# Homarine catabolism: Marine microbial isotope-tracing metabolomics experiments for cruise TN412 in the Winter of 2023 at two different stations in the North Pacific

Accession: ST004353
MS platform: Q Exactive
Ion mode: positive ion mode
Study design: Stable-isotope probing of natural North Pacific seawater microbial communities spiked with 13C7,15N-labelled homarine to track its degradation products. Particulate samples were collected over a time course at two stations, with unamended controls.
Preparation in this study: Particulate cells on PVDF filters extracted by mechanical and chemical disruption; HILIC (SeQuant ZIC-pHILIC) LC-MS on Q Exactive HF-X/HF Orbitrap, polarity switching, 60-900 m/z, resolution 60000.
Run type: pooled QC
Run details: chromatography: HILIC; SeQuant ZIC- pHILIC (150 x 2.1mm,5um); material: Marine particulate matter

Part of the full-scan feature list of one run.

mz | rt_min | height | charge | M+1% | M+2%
285.047 | 11.17 | 4.8e5 | - | - | -
713.067 | 11.18 | 7.8e6 | 1 | 13 | 79
711.070 | 11.18 | 6.5e6 | 1 | 14 | -
717.062 | 11.18 | 3.5e6 | 1 | 9 | 41
709.074 | 11.18 | 3.2e6 | 1 | 12 | -
338.050 | 11.18 | 1.4e6 | - | - | -
340.047 | 11.18 | 1.0e6 | - | - | -
499.057 | 11.18 | 8.7e5 | - | - | -
444.057 | 11.18 | 8.0e5 | - | - | -
707.077 | 11.18 | 7.4e5 | 1 | 11 | -
552.061 | 11.18 | 7.2e5 | - | - | -
553.059 | 11.18 | 7.1e5 | - | - | -
716.062 | 11.18 | 6.7e5 | - | - | -
448.051 | 11.18 | 6.6e5 | - | - | -
179.041 | 11.18 | 6.5e5 | - | - | -
497.060 | 11.18 | 6.3e5 | 1 | 9 | -
152.983 | 11.18 | 6.3e5 | 1 | 12 | -
336.053 | 11.18 | 6.3e5 | - | - | -
501.054 | 11.18 | 6.1e5 | 1 | 6 | 46
192.123 | 11.18 | 5.2e5 | 1 | 10 | -
551.062 | 11.18 | 4.7e5 | - | - | -
721.056 | 11.18 | 4.6e5 | 1 | 7 | 27
391.054 | 11.18 | 4.3e5 | - | - | -
393.051 | 11.18 | 3.8e5 | - | - | -
446.054 | 11.20 | 1.0e6 | - | - | -
554.058 | 11.20 | 6.4e5 | - | - | -
342.045 | 11.20 | 4.0e5 | - | - | -
555.056 | 11.20 | 3.9e5 | - | - | -
177.044 | 11.22 | 6.7e5 | - | - | -
194.010 | 11.25 | 5.4e5 | - | - | -
154.980 | 11.26 | 5.0e5 | - | - | -
156.984 | 11.30 | 4.9e5 | - | - | -
252.144 | 11.31 | 2.8e7 | 1 | 11 | 1
182.033 | 11.31 | 6.9e5 | 1 | 11 | 45
141.007 | 11.33 | 8.6e5 | 1 | 3 | 49
120.066 | 11.33 | 5.2e5 | 1 | 7 | -
176.092 | 11.34 | 1.9e6 | 1 | 13 | 7
181.109 | 11.34 | 1.2e6 | 1 | 3 | -
347.145 | 11.34 | 6.0e5 | 1 | 16 | -
73.077 | 11.37 | 7.8e5 | - | - | -
83.061 | 11.37 | 5.1e5 | - | - | -
190.108 | 11.44 | 7.1e5 | 1 | 10 | -
62.061 | 11.45 | 4.6e5 | - | - | -
114.092 | 11.45 | 4.2e5 | 1 | 8 | -
179.074 | 11.47 | 9.2e6 | 1 | 8 | 5
117.055 | 11.47 | 8.8e5 | 1 | 7 | -
90.092 | 11.50 | 5.6e5 | 1 | 6 | -
245.113 | 11.51 | 1.0e7 | 1 | 11 | 1
193.053 | 11.51 | 4.0e6 | 1 | 7 | 4
367.094 | 11.51 | 1.2e6 | - | - | -
269.106 | 11.51 | 6.7e5 | 1 | 11 | 6
74.097 | 11.55 | 1.3e6 | 1 | 6 | -
90.056 | 11.61 | 2.4e6 | 1 | 4 | -
104.107 | 11.61 | 7.0e5 | 1 | 7 | -
156.077 | 11.61 | 5.8e5 | - | - | -
132.077 | 11.63 | 3.5e6 | 1 | 4 | -
258.110 | 11.64 | 3.7e7 | 1 | 10 | 1
203.053 | 11.64 | 6.3e5 | - | - | -
234.077 | 11.64 | 3.7e5 | - | - | -
126.022 | 11.67 | 1.3e6 | 1 | 3 | 5
206.103 | 11.69 | 1.3e6 | 1 | 10 | -
139.018 | 11.69 | 1.0e6 | - | - | -
83.061 | 11.69 | 5.0e5 | - | - | -
62.061 | 11.73 | 6.1e5 | - | - | -
303.119 | 11.81 | 7.2e5 | 1 | 15 | -
114.092 | 11.83 | 4.3e5 | - | - | -
209.048 | 11.84 | 6.8e6 | 1 | 8 | 4
275.071 | 11.89 | 5.0e6 | 1 | 9 | 4
296.046 | 11.89 | 4.1e5 | - | - | -
92.037 | 11.95 | 5.6e5 | - | - | -
282.119 | 11.98 | 7.0e5 | 1 | 13 | -
147.077 | 12.00 | 5.9e6 | 1 | 7 | 1
130.050 | 12.00 | 3.7e6 | 1 | 6 | 1
84.045 | 12.00 | 9.1e5 | 1 | 7 | 2
286.113 | 12.00 | 7.1e5 | - | - | -
148.074 | 12.00 | 5.6e5 | 1 | 7 | -
333.129 | 12.06 | 6.5e6 | 1 | 14 | 2
166.046 | 12.06 | 4.1e5 | - | - | -
114.092 | 12.12 | 4.3e5 | - | - | -
90.056 | 12.26 | 5.9e5 | 1 | 6 | -
104.071 | 12.34 | 1.8e6 | 1 | 6 | -
73.077 | 12.35 | 2.0e6 | - | - | -
98.072 | 12.35 | 1.1e6 | - | - | -
128.954 | 12.35 | 9.9e5 | - | - | -
97.077 | 12.35 | 7.3e5 | - | - | -
101.071 | 12.35 | 7.1e5 | - | - | -
83.061 | 12.35 | 7.1e5 | - | - | -
112.087 | 12.35 | 6.8e5 | - | - | -
122.007 | 12.35 | 5.5e5 | - | - | -
110.072 | 12.35 | 4.4e5 | - | - | -
140.082 | 12.35 | 3.8e5 | - | - | -
148.061 | 12.38 | 9.9e5 | 1 | 7 | -
62.061 | 12.41 | 5.1e5 | - | - | -
106.050 | 12.46 | 4.2e5 | - | - | -
104.071 | 12.51 | 7.6e5 | - | - | -
76.040 | 12.51 | 5.0e5 | - | - | -
166.046 | 12.57 | 4.1e5 | - | - | -
104.107 | 12.60 | 1.7e6 | - | - | -
175.071 | 12.60 | 4.3e5 | 1 | 9 | -
104.071 | 12.68 | 6.6e5 | - | - | -
130.050 | 12.70 | 3.5e6 | 1 | 7 | 2
154.074 | 12.70 | 8.9e5 | - | - | -
148.061 | 12.71 | 1.6e7 | 1 | 7 | 1
84.045 | 12.71 | 2.7e6 | 1 | 6 | 3
211.057 | 12.71 | 3.9e5 | 1 | 13 | 15
153.077 | 12.73 | 1.1e6 | - | - | -
149.058 | 12.73 | 1.0e6 | 1 | 10 | 7
102.055 | 12.73 | 7.5e5 | - | - | -
176.103 | 12.74 | 4.2e5 | 1 | 8 | -
104.071 | 12.77 | 6.9e5 | - | - | -
184.074 | 12.85 | 3.3e6 | 1 | 6 | 1
336.096 | 12.85 | 1.4e6 | 1 | 9 | 5
114.092 | 12.85 | 4.0e5 | - | - | -
162.076 | 12.90 | 4.2e5 | 1 | 6 | -
73.077 | 12.97 | 8.1e5 | - | - | -
98.072 | 12.97 | 7.6e5 | - | - | -
134.045 | 12.99 | 5.9e5 | 1 | 7 | -
164.067 | 13.07 | 3.5e6 | 1 | 4 | -
139.018 | 13.07 | 1.3e6 | - | - | -
165.067 | 13.13 | 3.9e5 | - | - | -
166.065 | 13.36 | 5.5e5 | - | - | -
73.077 | 13.47 | 2.9e6 | - | - | -
98.072 | 13.47 | 2.0e6 | - | - | -
128.954 | 13.47 | 1.4e6 | - | - | -
101.071 | 13.47 | 1.2e6 | - | - | -
97.077 | 13.47 | 1.2e6 | - | - | -
112.087 | 13.47 | 1.2e6 | - | - | -
83.061 | 13.47 | 8.6e5 | - | - | -
110.072 | 13.47 | 8.6e5 | - | - | -
74.097 | 13.47 | 7.8e5 | - | - | -
140.082 | 13.47 | 7.0e5 | - | - | -
124.087 | 13.47 | 6.8e5 | - | - | -
137.082 | 13.47 | 6.6e5 | - | - | -
75.056 | 13.47 | 6.2e5 | - | - | -
102.067 | 13.47 | 4.7e5 | - | - | -
87.092 | 13.47 | 4.6e5 | - | - | -
117.066 | 13.47 | 4.6e5 | - | - | -
122.072 | 13.47 | 4.6e5 | - | - | -
99.056 | 13.47 | 4.3e5 | - | - | -
126.066 | 13.47 | 3.9e5 | - | - | -
113.071 | 13.47 | 3.7e5 | - | - | -
186.944 | 13.47 | 3.7e5 | - | - | -
114.092 | 13.50 | 4.4e5 | - | - | -
62.061 | 13.72 | 5.7e5 | - | - | -
73.077 | 13.73 | 8.2e5 | - | - | -
128.954 | 13.73 | 3.9e5 | - | - | -
101.071 | 13.73 | 3.9e5 | - | - | -
92.037 | 13.76 | 4.4e5 | - | - | -
181.031 | 13.78 | 1.0e6 | - | - | -
73.077 | 13.90 | 1.7e6 | - | - | -
98.072 | 13.90 | 1.1e6 | - | - | -
128.954 | 13.90 | 9.3e5 | - | - | -
101.071 | 13.90 | 7.6e5 | - | - | -
122.006 | 13.90 | 6.6e5 | 1 | 12 | 13
112.087 | 13.90 | 4.6e5 | - | - | -
97.076 | 13.90 | 4.5e5 | - | - | -
92.037 | 14.11 | 4.5e5 | - | - | -
128.954 | 14.20 | 7.7e5 | - | - | -
98.072 | 14.20 | 4.7e5 | 1 | 7 | -
114.092 | 14.26 | 4.3e5 | - | - | -
92.037 | 14.32 | 4.3e5 | - | - | -
83.061 | 14.51 | 3.9e5 | - | - | -
155.982 | 14.63 | 3.9e5 | - | - | -
114.092 | 14.77 | 4.5e5 | - | - | -
114.092 | 14.85 | 4.5e5 | - | - | -
62.061 | 14.88 | 4.6e5 | - | - | -
61.040 | 14.89 | 3.8e5 | - | - | -
276.196 | 14.99 | 5.0e5 | - | - | -
114.092 | 14.99 | 4.1e5 | - | - | -
204.995 | 15.02 | 6.1e5 | - | - | -
260.001 | 15.02 | 3.9e5 | - | - | -
202.997 | 15.03 | 3.9e6 | - | - | -
244.024 | 15.03 | 2.1e6 | - | - | -
221.008 | 15.03 | 1.2e6 | 1 | 12 | 16
218.975 | 15.03 | 7.7e5 | - | - | -
114.092 | 15.05 | 4.6e5 | - | - | -
317.991 | 15.05 | 3.9e5 | 1 | 17 | -
248.022 | 15.06 | 4.4e6 | - | - | -
465.926 | 15.06 | 2.3e6 | 1 | 19 | 33
276.965 | 15.06 | 1.9e6 | 1 | 13 | 20
363.016 | 15.06 | 1.5e6 | - | - | -
230.995 | 15.06 | 1.5e6 | - | - | -
593.004 | 15.06 | 1.3e6 | 1 | 13 | 25
350.932 | 15.06 | 1.2e6 | 1 | 15 | 25
478.010 | 15.06 | 1.2e6 | 1 | 6 | 19
391.959 | 15.06 | 1.0e6 | 1 | 19 | -
707.998 | 15.06 | 9.2e5 | - | - | -
695.914 | 15.06 | 9.0e5 | 1 | 19 | 42
580.920 | 15.06 | 9.0e5 | 1 | 20 | 40
292.942 | 15.06 | 5.6e5 | - | - | -
822.992 | 15.06 | 4.6e5 | 1 | 27 | 33
294.975 | 15.06 | 4.4e5 | 1 | 18 | -
133.028 | 15.08 | 1.0e7 | 1 | 0 | 4
366.910 | 15.08 | 5.1e5 | - | - | -
94.046 | 15.09 | 1.3e6 | 1 | 9 | -
250.018 | 15.09 | 3.9e5 | - | - | -
368.943 | 15.12 | 4.4e5 | - | - | -
203.998 | 15.14 | 4.6e5 | - | - | -
82.538 | 15.18 | 4.2e5 | - | - | -
92.037 | 15.23 | 3.8e5 | - | - | -
